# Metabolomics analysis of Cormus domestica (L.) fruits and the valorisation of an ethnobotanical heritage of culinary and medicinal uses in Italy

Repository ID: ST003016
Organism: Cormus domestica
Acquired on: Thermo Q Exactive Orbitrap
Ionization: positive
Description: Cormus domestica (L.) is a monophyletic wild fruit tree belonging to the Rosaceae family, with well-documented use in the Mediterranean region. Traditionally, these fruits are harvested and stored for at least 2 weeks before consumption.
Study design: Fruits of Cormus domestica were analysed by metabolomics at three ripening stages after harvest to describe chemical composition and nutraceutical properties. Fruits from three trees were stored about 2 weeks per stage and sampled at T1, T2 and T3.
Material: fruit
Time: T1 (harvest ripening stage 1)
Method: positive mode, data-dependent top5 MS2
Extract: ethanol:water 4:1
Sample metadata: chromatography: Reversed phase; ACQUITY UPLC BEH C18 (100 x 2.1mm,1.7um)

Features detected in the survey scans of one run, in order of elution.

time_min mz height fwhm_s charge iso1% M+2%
5.80 163.0752 3.1e6 4 - - -
5.80 173.0811 2.2e6 3 - - -
5.80 201.1121 2.1e6 4 - - -
5.80 131.0491 2.1e6 3 - - -
5.80 397.1256 1.3e6 3 - - -
5.80 115.0388 1.3e6 6 - - -
5.80 143.0337 1.2e6 7 - - -
5.80 155.0702 1.1e6 5 - - -
5.80 137.0595 1.0e6 5 - - -
5.80 627.2412 9.4e5 4 - - -
5.80 393.1883 6.4e5 4 - - -
5.80 318.1910 6.2e5 6 - - -
5.80 215.0701 5.2e5 6 - - -
5.82 517.2254 3.1e6 4 1 27 -
5.82 153.1273 2.8e6 5 - - -
5.82 323.1464 2.3e6 6 1 18 -
5.82 343.1727 1.3e6 6 - - -
5.82 512.2702 1.2e6 3 - - -
5.82 350.2177 6.9e5 5 - - -
5.82 461.1439 6.4e5 3 - - -
5.83 415.1573 2.1e6 4 - - -
5.83 233.1146 1.9e6 6 - - -
5.83 375.1647 7.9e5 3 - - -
5.83 228.1593 5.9e5 6 - - -
5.83 256.1906 5.3e5 6 - - -
5.83 410.2018 5.3e5 3 - - -
5.84 253.1045 5.2e6 4 - - -
5.84 173.9848 3.0e6 173 - - -
5.84 167.1041 1.6e6 3 - - -
5.84 211.1330 1.5e6 8 - - -
5.84 417.1179 1.3e6 3 - - -
5.84 267.1565 1.3e6 4 - - -
5.84 265.1046 1.1e6 11 - - -
5.84 243.1226 1.0e6 5 - - -
5.84 276.1806 1.0e6 4 - - -
5.84 248.1492 9.2e5 4 - - -
5.84 193.1225 6.6e5 8 - - -
5.84 409.1831 5.9e5 4 - - -
5.86 273.1672 4.3e6 10 1 11 -
5.86 311.1465 2.0e6 4 - - -
5.86 389.1416 1.1e6 3 - - -
5.86 251.1851 1.0e6 11 - - -
5.86 191.1276 5.9e5 3 - - -
5.87 313.1621 6.3e6 4 1 14 -
5.87 107.0702 1.4e6 9 - - -
5.87 208.1906 1.2e6 6 - - -
5.87 340.1780 1.0e6 2 - - -
5.87 341.1932 8.9e5 6 - - -
5.87 180.1593 8.3e5 6 - - -
5.87 101.0960 7.1e5 71 - - -
5.87 299.1829 5.7e5 5 - - -
5.87 380.2518 5.5e5 6 - - -
5.88 216.1593 2.9e6 4 - - -
5.88 249.1120 1.7e6 4 - - -
5.88 471.2201 8.9e5 3 - - -
5.88 238.1412 8.2e5 3 - - -
5.88 449.1065 8.0e5 3 - - -
5.88 471.0896 7.4e5 3 - - -
5.90 137.1324 7.8e5 11 - - -
5.90 199.1329 5.6e5 9 - - -
5.91 611.4855 2.7e6 3 1 36 -
5.91 294.7088 2.5e6 3 2 33 -
5.91 310.6769 2.4e6 3 - - -
5.91 583.4542 2.4e6 3 1 35 -
5.91 314.6740 1.8e6 3 2 31 -
5.91 289.0706 1.4e6 4 - - -
5.91 604.3831 1.3e6 3 - - -
5.91 311.6773 1.1e6 3 - - -
5.91 315.6723 9.4e5 3 2 44 -
5.91 294.7018 8.2e5 3 - - -
5.91 316.6719 7.4e5 3 - - -
5.92 332.2583 1.6e6 4 - - -
5.92 271.1518 1.6e6 4 - - -
5.92 277.1410 1.3e6 6 - - -
5.92 318.2275 1.2e6 4 - - -
5.92 225.1486 1.1e6 5 - - -
5.92 396.3093 9.7e5 3 - - -
5.92 247.1303 9.6e5 3 - - -
5.92 318.1910 8.4e5 4 - - -
5.92 207.1379 6.6e5 5 - - -
5.94 275.0913 6.1e6 3 - - -
5.94 257.1357 3.6e6 6 1 12 -
5.94 459.1259 2.9e6 4 - - -
5.94 441.1730 2.7e6 3 - - -
5.94 461.8566 1.6e6 3 2 68 -
5.94 299.1473 1.4e6 4 - - -
5.94 115.0388 1.2e6 9 - - -
5.94 262.2012 8.6e5 4 - - -
5.94 205.0606 7.9e5 6 - - -
5.94 401.1799 7.2e5 3 - - -
5.95 239.1251 6.7e6 4 1 12 -
5.95 107.0854 4.4e6 32 1 9 -
5.95 151.1116 3.9e6 11 1 13 -
5.95 169.1222 3.8e6 12 - - -
5.95 289.1644 3.5e6 3 - - -
5.95 321.1308 2.9e6 4 - - -
5.95 473.1992 2.6e6 3 1 20 -
5.95 183.0780 1.5e6 6 - - -
5.95 191.1039 1.3e6 10 - - -
5.95 627.2410 1.0e6 3 - - -
